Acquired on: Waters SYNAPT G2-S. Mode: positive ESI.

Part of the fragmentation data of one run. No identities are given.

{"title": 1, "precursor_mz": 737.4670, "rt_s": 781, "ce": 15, "mz": [233.1492, 446.4698, 476.2809, 586.1933, 588.1456, 588.3843, 602.3809, 614.7036, 616.7182, 677.6243, 700.0817, 707.9324, 715.6631, 737.4702], "int": [6039, 4802, 5092, 4455, 5444, 5942, 4406, 9999, 5048, 6635, 6039, 4899, 5444, 7450]}

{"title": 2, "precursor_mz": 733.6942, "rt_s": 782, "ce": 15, "mz": [89.0601, 133.0875, 263.9448, 399.2406, 403.2291, 517.9913, 536.3424, 614.3545, 625.1516, 642.6162, 701.1162, 709.0160, 720.7961, 725.7548], "int": [5983, 4245, 3514, 4440, 3938, 3514, 3898, 4130, 3589, 4285, 9999, 6448, 3861, 4515]}

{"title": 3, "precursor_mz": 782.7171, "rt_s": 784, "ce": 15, "mz": [184.0740, 268.9142, 443.4443, 475.2889, 538.6481, 572.1432, 615.6373, 617.4994, 633.1717, 636.4127, 755.4820, 770.9857, 772.4930, 774.1461], "int": [9999, 2173, 2334, 1971, 1971, 2956, 2052, 2553, 1952, 2112, 1971, 2253, 2071, 2253]}

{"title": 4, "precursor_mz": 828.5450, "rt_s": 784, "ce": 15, "mz": [624.5052, 629.6296, 645.4835, 646.4858, 647.4902, 656.4241, 679.1011, 740.4374, 769.4741, 770.4777, 771.4892, 772.4794, 827.0093, 828.5450], "int": [1028, 742, 7895, 3916, 911, 782, 894, 1006, 4970, 2076, 1029, 734, 1030, 9999]}

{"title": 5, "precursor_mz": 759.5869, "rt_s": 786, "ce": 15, "mz": [184.0752, 468.6636, 626.0936, 627.1194, 652.1078, 673.1770, 724.4503, 734.2713, 740.8353, 742.4534, 743.4356, 744.6255, 753.9010, 758.0670], "int": [5269, 5331, 5532, 7511, 8680, 5227, 5685, 5786, 9999, 5227, 9343, 6143, 5331, 6497]}

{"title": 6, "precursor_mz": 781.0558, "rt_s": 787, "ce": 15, "mz": [89.0598, 184.0726, 185.0768, 387.2348, 497.8031, 572.5066, 628.8770, 668.6735, 669.0851, 710.4329, 731.7062, 740.9679, 751.7287, 759.7820], "int": [2481, 9999, 1988, 1777, 2129, 2112, 1830, 1848, 1760, 2394, 2815, 1848, 1777, 1848]}

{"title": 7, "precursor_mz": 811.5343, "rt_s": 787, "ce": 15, "mz": [89.0588, 431.7805, 572.3643, 625.5355, 717.0508, 730.1906, 753.4600, 761.8608, 767.7985, 772.6963, 784.4877, 797.1180, 804.7537, 805.6124], "int": [8417, 6871, 6434, 5474, 5865, 7710, 5417, 4915, 6646, 7097, 9999, 5643, 4858, 5696]}

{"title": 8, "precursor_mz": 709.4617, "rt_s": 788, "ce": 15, "mz": [388.2321, 473.4492, 536.4930, 583.5244, 588.8547, 597.3877, 597.7438, 619.7687, 620.8856, 625.6035, 641.5458, 702.6755, 704.0533, 709.4547], "int": [3442, 4899, 9999, 7001, 3603, 3523, 3523, 3603, 3562, 3603, 3684, 3603, 4128, 8651]}

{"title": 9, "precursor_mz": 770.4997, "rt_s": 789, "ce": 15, "mz": [593.3494, 689.4229, 703.2708, 710.1207, 720.7700, 721.9590, 724.9552, 725.1144, 750.6957, 756.9020, 761.8389, 763.3542, 763.8740, 764.6992], "int": [3383, 4245, 4523, 4399, 3999, 3476, 4216, 6923, 4216, 4123, 4768, 3662, 9999, 3508]}

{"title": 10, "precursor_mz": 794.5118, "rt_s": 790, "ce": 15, "mz": [89.0603, 374.9004, 499.3082, 583.8834, 643.3867, 688.5117, 742.1870, 743.5894, 760.8738, 779.1950, 783.0591, 783.0706, 784.3326, 787.3062], "int": [3929, 5336, 3824, 4660, 4262, 4340, 4898, 4024, 4143, 4898, 5424, 4840, 9999, 6492]}

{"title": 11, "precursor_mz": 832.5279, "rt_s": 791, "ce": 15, "mz": [184.0729, 318.9987, 588.1722, 665.6106, 673.4146, 685.4196, 715.2313, 789.2558, 801.3640, 810.8599, 822.3904, 823.0872, 824.2251, 832.5372], "int": [9999, 5896, 7844, 6054, 8683, 5948, 8735, 9580, 6528, 6422, 6735, 9315, 6157, 9109]}

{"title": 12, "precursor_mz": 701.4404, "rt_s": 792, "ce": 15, "mz": [89.0593, 454.0288, 606.3745, 606.7103, 635.3978, 638.2014, 686.4083, 686.8156, 687.6464, 688.4246, 688.9205, 695.1267, 696.6411, 701.4433], "int": [4487, 4699, 4316, 4060, 5039, 9145, 6708, 4829, 6923, 4060, 4892, 5087, 3974, 9999]}

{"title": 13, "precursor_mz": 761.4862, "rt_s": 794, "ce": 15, "mz": [657.5187, 688.1002, 716.1329, 717.2503, 726.8110, 734.2239, 742.7591, 745.0878, 747.2454, 748.9372, 753.4529, 754.1432, 755.3762, 761.4811], "int": [2524, 2179, 3894, 2179, 2937, 2683, 2339, 2179, 2539, 2763, 2778, 3520, 2949, 9999]}

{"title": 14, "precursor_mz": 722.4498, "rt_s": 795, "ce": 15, "mz": [516.9896, 583.9607, 644.4098, 674.0372, 693.7654, 703.4484, 706.7065, 713.4464, 714.4495, 715.0220, 716.3140, 716.6333, 717.6324, 722.4462], "int": [3198, 3569, 3872, 3081, 3298, 2761, 3181, 3535, 4174, 3889, 2912, 3349, 3569, 9999]}

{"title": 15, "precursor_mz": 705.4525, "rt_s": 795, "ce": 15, "mz": [619.4384, 631.8350, 679.7260, 681.7843, 682.6064, 686.0311, 690.7913, 691.3295, 693.3612, 694.0604, 694.7100, 694.9754, 699.1450, 705.4456], "int": [7296, 8479, 6868, 7165, 9051, 9999, 6588, 6822, 6491, 9805, 7108, 7439, 6725, 7199]}

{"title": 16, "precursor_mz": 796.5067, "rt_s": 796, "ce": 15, "mz": [758.0341, 770.7043, 772.0259, 779.2565, 780.9165, 784.0890, 785.7866, 786.4500, 788.3672, 788.7649, 789.0862, 791.4990, 796.5018, 796.5184], "int": [2646, 2275, 2290, 2445, 3515, 4526, 2678, 2477, 4209, 2878, 3977, 3156, 9999, 2946]}

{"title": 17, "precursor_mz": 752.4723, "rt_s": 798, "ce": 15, "mz": [712.9525, 713.0652, 714.0966, 714.1221, 721.4651, 724.3380, 734.3563, 734.9507, 737.6705, 743.4593, 744.1561, 745.8680, 745.9601, 752.4715], "int": [5265, 4711, 5378, 5325, 4873, 7809, 5301, 4956, 6413, 6642, 6854, 9999, 7564, 6662]}

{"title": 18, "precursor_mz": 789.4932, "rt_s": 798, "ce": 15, "mz": [538.6725, 758.7217, 763.0246, 766.3288, 771.9775, 776.6053, 776.7027, 780.2151, 782.2369, 782.2758, 782.4938, 782.7137, 782.7503, 782.8047], "int": [7712, 7239, 7282, 8085, 9588, 7636, 7272, 7200, 9444, 8712, 8186, 9999, 7291, 7282]}

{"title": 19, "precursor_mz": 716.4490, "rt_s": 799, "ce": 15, "mz": [671.1887, 682.4412, 689.1956, 697.8857, 702.1284, 702.6396, 704.7570, 707.7589, 708.4084, 709.1200, 710.3486, 712.4178, 714.9444, 716.4523], "int": [4741, 5074, 5526, 9221, 5502, 7202, 8931, 4582, 7962, 5007, 5555, 5035, 4664, 9999]}

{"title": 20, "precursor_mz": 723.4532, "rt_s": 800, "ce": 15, "mz": [637.8240, 684.9313, 691.7358, 694.4200, 703.8256, 709.1077, 711.6378, 712.5405, 713.1238, 713.4857, 716.5407, 717.7747, 719.1441, 723.4486], "int": [4828, 5503, 5140, 5068, 5986, 6615, 6763, 5091, 5454, 4828, 5383, 4802, 5091, 9999]}

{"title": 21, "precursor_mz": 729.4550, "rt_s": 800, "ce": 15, "mz": [699.2720, 700.5963, 712.3537, 712.4762, 713.8543, 717.0605, 718.4402, 720.7125, 721.2564, 721.4604, 722.6590, 725.7415, 725.8431, 729.4650], "int": [3036, 4021, 5207, 3168, 3594, 2922, 4306, 3967, 3907, 4741, 2970, 4657, 3967, 9999]}

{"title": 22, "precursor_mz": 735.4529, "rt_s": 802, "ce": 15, "mz": [412.0822, 715.7178, 717.3223, 722.5645, 723.4564, 725.4658, 727.4812, 727.5782, 728.6902, 728.7390, 729.8184, 730.7251, 732.5184, 735.4495], "int": [1485, 1299, 1222, 1426, 1442, 1979, 1982, 2632, 1340, 1266, 1525, 1233, 1623, 9999]}

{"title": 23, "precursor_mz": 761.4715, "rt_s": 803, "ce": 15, "mz": [184.0740, 727.6827, 732.4678, 746.2270, 748.1609, 748.6188, 753.0632, 753.1424, 754.7893, 754.9818, 755.9668, 756.1473, 756.5910, 761.4720], "int": [6852, 2826, 2965, 4840, 3123, 3174, 3130, 3514, 2982, 3348, 4384, 3365, 3166, 9999]}

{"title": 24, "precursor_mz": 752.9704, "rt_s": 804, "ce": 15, "mz": [703.8290, 733.2666, 736.6302, 739.2815, 745.0098, 745.1301, 745.5731, 746.3481, 746.9055, 747.5604, 747.9597, 749.4564, 750.1019, 752.9770], "int": [5050, 9318, 4802, 4495, 5382, 4871, 4512, 6869, 6155, 4843, 4898, 4774, 4509, 9999]}

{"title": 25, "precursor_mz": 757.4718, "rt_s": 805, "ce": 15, "mz": [89.0599, 184.0737, 730.1458, 737.4645, 742.2373, 743.4679, 747.4670, 748.6947, 750.6588, 753.0305, 757.4673], "int": [1573, 9999, 1583, 1612, 2512, 1543, 1805, 1621, 1678, 1805, 6064]}

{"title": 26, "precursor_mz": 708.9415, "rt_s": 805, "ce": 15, "mz": [89.0596, 549.3319, 651.4033, 665.4060, 679.4241, 685.4164, 693.1245, 699.4431, 700.8348, 700.8627, 701.5416, 702.1452, 703.4398, 708.9422], "int": [8664, 4110, 6824, 3929, 4328, 4332, 4306, 4404, 4181, 4347, 5595, 4227, 4728, 9999]}

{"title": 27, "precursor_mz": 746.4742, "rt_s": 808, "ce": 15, "mz": [89.0600, 103.0754, 133.0858, 580.7611, 590.8368, 609.7212, 624.8503, 636.0055, 698.0220, 711.5812, 712.8491, 730.7661, 735.9780, 742.3128], "int": [8559, 5590, 9999, 7734, 7358, 5366, 6415, 6118, 5292, 5629, 6454, 7280, 8295, 5478]}

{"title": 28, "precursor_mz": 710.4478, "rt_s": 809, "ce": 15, "mz": [163.9944, 174.9921, 214.9171, 405.3077, 415.7061, 427.4431, 629.5854, 631.2674, 646.3477, 646.6501, 695.2499, 695.8373, 701.9502, 708.5496], "int": [5795, 8407, 6308, 9999, 6137, 8354, 5854, 6933, 6420, 9315, 6362, 9887, 7807, 9091]}

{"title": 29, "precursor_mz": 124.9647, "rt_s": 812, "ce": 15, "mz": [56.9655, 68.8291, 69.0959, 69.8034, 96.3565, 112.2472], "int": [9257, 7035, 9999, 5927, 6293, 8149]}

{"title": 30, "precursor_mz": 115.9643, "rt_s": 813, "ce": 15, "mz": [51.7245, 71.9999, 99.1370, 112.9799], "int": [3725, 2942, 9999, 5883]}

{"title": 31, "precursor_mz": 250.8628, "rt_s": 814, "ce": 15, "mz": [111.8955, 118.9219, 129.9212, 137.9644, 140.8957, 140.9110, 151.8673, 167.8622, 168.8604, 172.8611, 187.1250, 192.9088, 213.8934, 214.8290], "int": [3940, 4243, 7260, 4545, 6967, 3940, 9999, 9545, 3789, 7421, 5000, 3484, 3635, 4243]}

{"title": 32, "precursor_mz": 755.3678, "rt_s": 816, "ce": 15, "mz": [84.0462, 184.0701, 184.0755, 444.1429, 518.0567, 522.9220, 579.3207, 661.3463, 691.4285, 717.9412, 722.0143, 741.2250, 750.8583, 751.1094], "int": [6757, 4599, 8500, 9999, 6415, 5517, 5170, 5654, 7519, 4550, 4345, 6825, 5102, 4206]}

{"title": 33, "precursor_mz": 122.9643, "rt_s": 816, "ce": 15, "mz": [86.7692, 116.3656], "int": [9999, 564]}

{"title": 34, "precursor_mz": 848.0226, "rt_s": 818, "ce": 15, "mz": [306.6715, 424.2090, 564.2139, 595.7625, 628.9881, 631.0547, 650.0875, 663.5266, 729.3407, 748.0309, 766.3776, 801.6476, 807.4952, 813.1755], "int": [3383, 3615, 4077, 3615, 3383, 3308, 3462, 3693, 3691, 3383, 9999, 6308, 4077, 4152]}

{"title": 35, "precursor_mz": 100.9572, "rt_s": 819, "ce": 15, "mz": [57.4919, 71.0446], "int": [7333, 9999]}

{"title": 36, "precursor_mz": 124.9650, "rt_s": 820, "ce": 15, "mz": [50.7213, 51.0928, 66.3642], "int": [6249, 9999, 7372]}

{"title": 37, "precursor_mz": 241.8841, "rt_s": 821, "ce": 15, "mz": [93.9492, 114.9566, 116.9638, 128.9090, 137.0692, 143.9095, 155.9507, 160.9200, 162.9132, 173.0372, 176.8995, 191.8730, 192.8340, 194.9096], "int": [3506, 5463, 2165, 3195, 2370, 2370, 3608, 2885, 2062, 9999, 3918, 2268, 8969, 8041]}

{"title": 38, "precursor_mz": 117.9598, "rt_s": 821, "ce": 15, "mz": [109.1019], "int": [9999]}

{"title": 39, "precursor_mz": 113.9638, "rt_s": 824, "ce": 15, "mz": [60.0348, 71.0022, 74.0996, 75.9857, 91.1074, 91.9507], "int": [4043, 9999, 1573, 2359, 4270, 2023]}

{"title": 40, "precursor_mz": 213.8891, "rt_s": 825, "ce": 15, "mz": [90.9022, 96.9597, 107.9473, 114.9465, 131.9299, 131.9493, 132.9515, 133.9283, 139.8650, 147.0843, 167.9157, 168.9709, 169.0244, 207.8743], "int": [691, 502, 448, 450, 1839, 396, 398, 5122, 502, 345, 415, 9999, 398, 415]}

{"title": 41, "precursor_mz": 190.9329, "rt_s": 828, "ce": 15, "mz": [83.9427, 90.9037, 122.9694, 132.9026, 132.9091, 132.9679, 135.0442, 148.0799], "int": [4365, 2710, 4668, 1894, 9999, 4065, 2258, 5561]}

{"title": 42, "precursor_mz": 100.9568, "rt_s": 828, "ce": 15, "mz": [65.1499, 65.5141, 80.4342, 83.1368, 95.8880], "int": [3091, 377, 352, 553, 9999]}

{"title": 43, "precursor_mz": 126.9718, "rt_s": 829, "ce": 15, "mz": [69.9061, 90.2547, 91.5281, 93.6244, 122.9647], "int": [896, 1144, 2140, 9999, 746]}

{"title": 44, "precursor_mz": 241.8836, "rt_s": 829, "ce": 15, "mz": [75.9244, 113.9647, 128.9141, 141.9583, 143.8586, 144.8662, 145.9100, 145.9148, 155.8581, 156.8858, 192.8730, 202.8364, 223.8270, 233.8905], "int": [5200, 6201, 3401, 5200, 7201, 5571, 4314, 5444, 9999, 3200, 6000, 6000, 6801, 4599]}

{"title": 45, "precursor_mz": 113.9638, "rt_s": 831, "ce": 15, "mz": [67.9749, 83.0629, 88.0078, 94.0987, 101.8968, 107.0150, 111.1036], "int": [9999, 3764, 1612, 2140, 2219, 4194, 1604]}

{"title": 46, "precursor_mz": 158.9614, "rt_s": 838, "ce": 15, "mz": [55.9332, 89.2737, 103.1579, 121.9598, 137.4015], "int": [9999, 6379, 5036, 7387, 6714]}

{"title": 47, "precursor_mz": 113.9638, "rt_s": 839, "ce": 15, "mz": [55.9430, 69.8879, 70.9172, 96.8582, 107.1423], "int": [7616, 9999, 8261, 9130, 8695]}

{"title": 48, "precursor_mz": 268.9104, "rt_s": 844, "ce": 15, "mz": [91.1071, 132.9047, 136.8365, 149.1948, 149.9054, 149.9091, 150.9152, 154.9691, 155.8544, 168.9340, 187.8490, 200.9343, 216.8944, 220.8260], "int": [9999, 2983, 2099, 2099, 2744, 2198, 2209, 1878, 2651, 1878, 1878, 3811, 3259, 1933]}

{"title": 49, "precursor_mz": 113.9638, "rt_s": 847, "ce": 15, "mz": [52.9136, 58.9342, 72.0243, 82.8791, 86.9225, 100.0083], "int": [4797, 7778, 5078, 9999, 7333, 7333]}

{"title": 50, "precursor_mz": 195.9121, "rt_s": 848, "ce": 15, "mz": [72.9378, 92.0573, 113.9895, 115.9660, 117.9345, 142.1876, 151.0270, 154.9048, 169.1555, 191.1819], "int": [9999, 1721, 2458, 5493, 4587, 1612, 1229, 2951, 3115, 1639]}

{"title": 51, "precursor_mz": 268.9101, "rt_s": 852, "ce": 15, "mz": [142.8685, 144.8637, 150.0885, 152.9095, 154.9395, 156.9011, 166.9321, 172.8626, 205.8845, 210.8793, 230.8341, 239.8517, 249.0119, 265.8822], "int": [3232, 4904, 3789, 3369, 5571, 4348, 5351, 9999, 3789, 3364, 4348, 3789, 3454, 3567]}

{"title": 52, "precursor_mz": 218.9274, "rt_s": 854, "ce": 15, "mz": [115.0561, 120.9541, 122.9728, 130.9071, 132.9043, 135.9158, 136.9217, 136.9318, 150.9160, 151.9258, 165.0755, 178.0820, 214.8306, 217.0870], "int": [5136, 2639, 5000, 3056, 5556, 2778, 7753, 5693, 9999, 9164, 4028, 3889, 3610, 4306]}

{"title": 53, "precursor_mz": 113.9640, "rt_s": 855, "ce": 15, "mz": [72.0572, 82.0124, 88.9680, 103.1139, 109.9100, 112.0827], "int": [8388, 7416, 9032, 8319, 6127, 9999]}

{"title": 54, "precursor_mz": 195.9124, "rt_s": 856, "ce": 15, "mz": [56.9646, 72.9360, 72.9397, 89.9379, 96.9612, 113.9639, 114.9634, 120.9535, 125.9520, 134.9461, 138.9648, 140.9239, 154.9340, 157.9847], "int": [3757, 3486, 3005, 6103, 2661, 3913, 3601, 9999, 2348, 6576, 3444, 2778, 2817, 3913]}

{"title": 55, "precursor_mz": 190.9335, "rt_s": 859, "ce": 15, "mz": [53.0043, 83.9252, 95.9994, 113.9717, 131.9656, 132.9051, 135.0424, 150.9147, 165.0703, 172.9902, 174.9727, 175.1177, 176.1064, 178.0672], "int": [2746, 3886, 2863, 2966, 3581, 9999, 3681, 2622, 3271, 4091, 5522, 4296, 5317, 3171]}

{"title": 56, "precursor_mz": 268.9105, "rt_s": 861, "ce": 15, "mz": [115.0570, 128.9325, 132.9030, 132.9071, 135.9179, 147.8993, 148.9216, 149.9081, 159.0355, 159.8544, 166.9345, 210.8780, 210.8851, 212.8667], "int": [4077, 5732, 4416, 5390, 3305, 3415, 3305, 9999, 3195, 3305, 5180, 4807, 7104, 6059]}

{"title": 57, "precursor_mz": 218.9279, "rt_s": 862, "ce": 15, "mz": [87.9731, 122.9703, 136.9222, 138.9255, 151.8661, 151.9246, 171.8870, 186.0113, 190.0753, 191.0890, 193.1003, 204.9066, 207.0308, 217.0907], "int": [2202, 2345, 9999, 1705, 4191, 4902, 3127, 2629, 1990, 2131, 1705, 2202, 1915, 5185]}

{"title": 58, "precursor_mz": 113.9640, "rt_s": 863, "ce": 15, "mz": [50.0722, 70.0131, 83.9592, 100.1052], "int": [9999, 8739, 8066, 8066]}

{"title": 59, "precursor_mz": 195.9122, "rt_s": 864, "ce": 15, "mz": [95.9626, 96.9613, 97.8823, 113.9627, 117.9336, 120.9564, 136.9195, 136.9325, 138.9634, 182.1566], "int": [3332, 3332, 6664, 5834, 2917, 7289, 3542, 7084, 9999, 4375]}

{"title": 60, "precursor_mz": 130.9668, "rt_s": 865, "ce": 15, "mz": [88.0039], "int": [9999]}

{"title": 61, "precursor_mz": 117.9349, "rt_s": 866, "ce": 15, "mz": [75.2825], "int": [9999]}

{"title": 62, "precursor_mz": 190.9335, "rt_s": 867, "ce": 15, "mz": [54.0694, 54.9390, 72.9361, 83.8892, 97.0053, 100.0544, 127.8658, 132.9050, 135.8592, 139.0793, 150.9106, 150.9149, 151.8527, 170.9770], "int": [2981, 2583, 2693, 5478, 4807, 9999, 3462, 6728, 4135, 5478, 6718, 3252, 3174, 2788]}

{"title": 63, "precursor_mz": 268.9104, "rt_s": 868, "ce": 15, "mz": [113.9644, 122.8450, 132.9078, 143.8606, 170.9070, 203.8824, 210.8816, 212.8373, 222.8110, 227.7923, 228.8908, 238.8594, 246.1950, 250.2945], "int": [2907, 3720, 5234, 4768, 3371, 3371, 9999, 3838, 2956, 3952, 6044, 4533, 3371, 2907]}

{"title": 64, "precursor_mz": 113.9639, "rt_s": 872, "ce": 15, "mz": [51.0559, 78.9016, 82.8918, 84.8896, 89.0327], "int": [5024, 9999, 7446, 7870, 3618]}

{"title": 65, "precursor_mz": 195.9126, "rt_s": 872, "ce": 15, "mz": [72.9361, 73.9432, 76.0174, 111.9682, 120.9548, 138.9626, 168.0802, 169.0476], "int": [7499, 5937, 7812, 9374, 4687, 9999, 5288, 5624]}

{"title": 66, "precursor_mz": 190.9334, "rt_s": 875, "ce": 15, "mz": [79.9860, 92.0556, 107.9984, 121.9196, 132.9026, 135.0474, 141.0051, 141.0692, 150.9142, 162.0329, 165.0648, 165.2165, 171.8759, 176.8769], "int": [9999, 4824, 8886, 3488, 6445, 8666, 4887, 4887, 7333, 9330, 8886, 9555, 4221, 3723]}

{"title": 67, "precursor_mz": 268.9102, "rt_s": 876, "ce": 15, "mz": [120.9517, 135.8693, 149.9083, 156.9496, 171.8606, 192.8661, 202.9226, 209.0420, 209.8732, 210.8845, 210.8922, 214.8754, 218.8716, 228.8940], "int": [4306, 4921, 6459, 5537, 7846, 5537, 6152, 5078, 5385, 6767, 4921, 7074, 9999, 4597]}

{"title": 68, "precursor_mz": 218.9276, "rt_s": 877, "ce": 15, "mz": [109.9688, 118.9204, 128.0642, 132.9051, 133.9121, 136.9186, 143.0728, 144.0754, 150.9180, 151.9130, 151.9219, 167.9186, 207.8428, 217.0866], "int": [3176, 3059, 9999, 4587, 4235, 2824, 4118, 3999, 4587, 3764, 3999, 3999, 3647, 4941]}

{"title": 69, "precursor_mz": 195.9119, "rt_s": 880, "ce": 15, "mz": [74.9345, 80.0055, 85.8833, 92.8604, 111.9582, 117.9347, 120.8658, 120.9581, 122.0466, 132.0468, 138.9690, 143.8427, 176.8973, 179.0603], "int": [3501, 3962, 3999, 9999, 2666, 4499, 2834, 3332, 4834, 3166, 3166, 3667, 4499, 4499]}

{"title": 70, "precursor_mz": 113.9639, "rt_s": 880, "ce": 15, "mz": [87.9430, 106.4854, 107.6591, 113.9627], "int": [5000, 6620, 9999, 6332]}

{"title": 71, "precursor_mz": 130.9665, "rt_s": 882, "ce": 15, "mz": [52.9017, 91.2521], "int": [2712, 9999]}

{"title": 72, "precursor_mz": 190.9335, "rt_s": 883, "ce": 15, "mz": [85.9995, 92.9706, 105.0714, 132.9043, 134.9419, 142.0559, 144.0623, 145.9015, 150.9117, 151.1460, 156.1251, 168.9243, 184.9395, 186.9478], "int": [2458, 8197, 7211, 9999, 2788, 5410, 6723, 4589, 3115, 7538, 3442, 2788, 4917, 3769]}

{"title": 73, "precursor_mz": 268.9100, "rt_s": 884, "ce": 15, "mz": [128.8723, 132.9003, 132.9047, 135.1250, 150.9156, 168.8771, 168.8940, 172.8624, 192.8718, 208.8965, 210.8835, 212.8704, 239.8543, 266.9500], "int": [5541, 6015, 7875, 7836, 4189, 4582, 4729, 4148, 5585, 3647, 7719, 5102, 9999, 3918]}

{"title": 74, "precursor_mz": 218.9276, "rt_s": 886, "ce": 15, "mz": [113.9436, 117.0700, 118.9212, 127.8912, 128.0649, 130.9254, 132.9037, 133.9101, 133.9139, 136.9196, 138.9223, 141.9085, 150.9151, 175.9782], "int": [2942, 2639, 2837, 4924, 6118, 4775, 8803, 4577, 3603, 9999, 3134, 7758, 2685, 3432]}

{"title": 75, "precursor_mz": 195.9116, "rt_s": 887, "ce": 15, "mz": [59.9214, 72.0112, 75.9655, 102.9435, 108.0092, 108.0951, 115.9634, 118.9226, 120.9538, 123.1450, 133.9163, 139.9623, 168.1111, 191.9523], "int": [7021, 5712, 5107, 3403, 5746, 4043, 9999, 3191, 6152, 4467, 3191, 4043, 9999, 3403]}

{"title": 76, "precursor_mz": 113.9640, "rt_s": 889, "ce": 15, "mz": [58.2680, 85.3140, 85.4361, 113.9605], "int": [4099, 6386, 9999, 4165]}

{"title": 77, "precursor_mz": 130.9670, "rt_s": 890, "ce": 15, "mz": [95.6987, 115.1764, 115.9620], "int": [9999, 9125, 6249]}

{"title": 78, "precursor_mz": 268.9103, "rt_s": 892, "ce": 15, "mz": [56.9416, 118.0867, 121.8607, 132.9050, 138.8894, 153.8614, 171.8532, 178.1393, 187.8758, 188.9002, 189.9109, 193.8693, 244.8831, 264.8223], "int": [8256, 5463, 4419, 9999, 3838, 8485, 3371, 5117, 3488, 3371, 4533, 3257, 4187, 4069]}

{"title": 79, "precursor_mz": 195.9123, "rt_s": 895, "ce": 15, "mz": [78.0363, 103.8675, 117.9376, 120.9515, 127.9045, 132.8950, 138.9423, 138.9523, 138.9644, 150.9995, 151.9239, 157.9694, 163.8792, 168.8398], "int": [7846, 2649, 4936, 2475, 3545, 5444, 3037, 4304, 9999, 3037, 3796, 3418, 3911, 3164]}

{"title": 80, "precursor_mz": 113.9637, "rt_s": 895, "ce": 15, "mz": [95.3269, 97.1999], "int": [5092, 9999]}

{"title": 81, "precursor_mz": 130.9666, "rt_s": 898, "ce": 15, "mz": [72.9364, 89.9395], "int": [7270, 9999]}

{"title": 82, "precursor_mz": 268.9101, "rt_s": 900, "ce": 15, "mz": [83.0514, 106.0079, 113.9616, 132.9032, 144.0013, 172.8695, 174.8480, 182.1625, 185.1300, 207.8838, 209.8742, 210.8795, 223.8498, 249.8502], "int": [2788, 7460, 3195, 2951, 2868, 3278, 2705, 5410, 2942, 3361, 5165, 9999, 4509, 2705]}
